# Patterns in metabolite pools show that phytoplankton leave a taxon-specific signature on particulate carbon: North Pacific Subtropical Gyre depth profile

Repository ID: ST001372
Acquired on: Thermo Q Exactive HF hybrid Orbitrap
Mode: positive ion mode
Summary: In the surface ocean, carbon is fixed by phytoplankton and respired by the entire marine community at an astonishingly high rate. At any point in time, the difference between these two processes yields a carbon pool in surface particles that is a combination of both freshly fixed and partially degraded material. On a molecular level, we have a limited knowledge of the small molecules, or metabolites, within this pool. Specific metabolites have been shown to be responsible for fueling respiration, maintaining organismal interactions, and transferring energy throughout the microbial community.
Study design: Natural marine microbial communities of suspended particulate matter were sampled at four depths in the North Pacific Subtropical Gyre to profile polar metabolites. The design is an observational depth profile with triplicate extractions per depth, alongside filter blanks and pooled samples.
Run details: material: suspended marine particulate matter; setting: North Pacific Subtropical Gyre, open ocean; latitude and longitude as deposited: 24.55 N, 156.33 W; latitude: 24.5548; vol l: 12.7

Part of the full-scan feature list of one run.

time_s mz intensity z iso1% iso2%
476 124.040 8.0e4 - - -
476 113.024 7.0e4 - - -
476 168.066 3.5e4 - - -
476 453.306 3.3e4 - - -
476 172.115 3.2e4 - - -
476 266.173 3.2e5 1 12 -
476 289.249 2.8e5 1 16 -
476 250.199 1.4e5 1 14 -
476 180.175 1.4e5 1 10 -
476 181.159 4.3e4 - - -
476 245.175 4.2e4 - - -
476 353.157 3.7e4 - - -
476 348.202 3.6e4 - - -
476 163.148 5.0e4 - - -
476 317.211 3.7e4 - - -
477 358.175 2.4e5 1 22 -
477 236.086 1.5e5 1 11 -
477 179.087 5.9e4 - - -
477 237.092 4.4e4 - - -
477 380.157 3.1e4 - - -
477 312.170 6.6e4 - - -
477 470.333 5.8e4 1 33 -
477 243.159 4.2e4 - - -
478 319.139 2.7e5 1 15 -
478 364.197 1.5e5 1 16 -
478 278.129 1.2e5 1 21 -
478 195.123 1.2e5 - - -
478 116.053 1.1e5 - - -
478 273.097 1.0e5 1 16 -
478 213.076 3.8e4 - - -
478 157.050 3.5e4 - - -
478 341.121 2.6e5 1 15 -
478 325.147 7.1e4 1 17 -
479 269.147 1.2e5 1 12 -
479 156.991 1.1e5 - - -
479 231.159 5.6e4 - - -
479 253.174 5.4e4 - - -
479 247.166 5.4e4 - - -
479 311.186 3.3e4 - - -
480 111.021 2.4e5 - - -
